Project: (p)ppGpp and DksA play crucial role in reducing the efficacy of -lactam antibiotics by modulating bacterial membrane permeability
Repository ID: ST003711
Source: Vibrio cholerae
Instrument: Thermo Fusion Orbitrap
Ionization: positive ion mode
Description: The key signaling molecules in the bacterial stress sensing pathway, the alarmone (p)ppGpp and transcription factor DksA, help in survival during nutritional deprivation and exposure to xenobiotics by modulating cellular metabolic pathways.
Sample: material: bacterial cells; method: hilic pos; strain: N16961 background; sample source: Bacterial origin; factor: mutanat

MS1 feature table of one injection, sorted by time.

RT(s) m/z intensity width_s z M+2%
521 444.6524 6.0e3 112 - -
522 402.7018 5.8e3 78 - -
524 263.2490 7.5e3 7 - -
528 171.1492 5.7e4 570 - -
528 392.2878 5.4e3 12 - -
529 174.8960 3.9e4 231 - -
529 323.2987 7.1e3 140 - -
531 306.7872 8.1e3 129 - -
531 568.6351 6.2e3 34 - -
533 290.8004 1.8e4 387 - -
533 304.7428 1.2e4 186 - -
533 406.7436 7.8e3 140 - -
533 434.7466 6.9e3 241 - -
533 418.6757 6.0e3 185 - -
535 200.1281 6.0e3 238 - -
536 466.6816 5.4e3 121 - -
536 213.1849 5.4e3 78 - -
538 158.0965 8.6e3 264 - -
542 263.2493 9.3e3 35 - -
544 167.0485 8.2e3 103 - -
544 288.7820 8.1e3 270 - -
544 191.1278 5.4e3 55 - -
545 255.2431 7.4e3 316 - -
545 306.7400 6.1e3 271 - -
547 276.2534 9.3e3 48 - -
547 544.6558 6.7e3 216 - -
547 566.6376 5.5e3 35 - -
549 297.2285 2.9e4 16 - -
551 165.0509 4.1e4 529 1 -
551 283.2129 1.4e4 14 - -
551 382.6988 1.3e4 286 - -
551 112.0507 9.5e3 101 - -
552 360.7170 9.2e3 185 - -
552 442.6550 8.1e3 218 - -
552 508.6792 6.2e3 98 - -
552 510.6767 6.2e3 252 - -
554 212.8518 4.2e4 264 - -
554 195.1228 1.2e4 27 - -
554 292.7979 1.0e4 213 - -
554 98.0714 8.1e3 48 - -
558 348.7380 5.7e3 35 - -
560 308.7665 2.2e4 396 - -
560 115.0503 7.4e3 73 - -
560 392.2878 6.5e3 32 - -
561 364.7330 8.9e3 263 - -
561 546.6533 6.9e3 179 - -
561 252.8627 5.7e3 225 - -
563 386.6939 9.1e3 298 - -
565 248.7815 7.2e3 167 - -
565 380.6725 6.0e3 76 - -
567 584.6092 5.7e3 110 - -
568 392.7488 7.0e3 7 - -
570 542.6115 6.7e3 71 - -
572 242.2843 7.6e3 211 - -
574 362.7145 9.5e3 202 - -
574 420.6730 7.9e3 90 - -
574 118.0945 7.9e3 234 - -
574 290.2771 6.5e3 124 - -
574 312.7616 6.5e3 66 - -
574 248.1857 5.9e3 213 - -
577 568.6352 5.7e3 39 - -
579 286.7845 1.4e4 243 - -
579 324.7585 5.7e3 96 - -
581 103.0755 7.0e4 614 - -
583 195.1227 1.0e4 23 - -
583 372.7462 9.9e3 241 - -
583 408.7411 6.2e3 108 - -
583 392.6519 5.6e3 69 - -
584 86.0966 5.8e3 206 - -
584 388.7199 5.6e3 23 - -
590 99.1170 8.5e3 364 - -
591 94.9297 6.3e4 144 - -
591 226.8208 2.0e4 438 - -
591 611.1848 6.2e3 30 - -
595 310.7639 1.6e4 435 - -
595 276.2534 1.1e4 43 - -
597 384.6964 1.4e4 415 - -
599 191.1278 5.5e3 7 - -
600 408.7411 6.1e3 190 - -
600 610.6331 5.4e3 19 - -
602 117.0911 8.6e4 614 - -
602 114.8939 3.2e4 580 - -
602 298.8136 1.6e4 341 - -
602 300.8117 5.9e3 113 - -
602 167.1067 5.6e3 71 - -
602 457.2716 5.5e3 142 - -
604 235.1904 7.4e3 216 - -
604 294.2914 5.4e3 25 - -
606 115.0948 5.7e4 16 - -
606 250.8079 2.1e4 543 - -
606 436.6471 7.2e3 213 - -
606 227.2006 6.1e3 34 - -
606 394.3469 5.8e3 106 - -
607 175.1329 1.4e4 181 - -
611 117.1387 7.8e3 25 - -
611 289.1412 7.0e3 172 - -
613 94.9297 6.8e4 64 - -
613 222.1125 8.4e3 202 - -
613 195.1227 8.3e3 18 - -
613 113.0710 7.0e3 108 - -
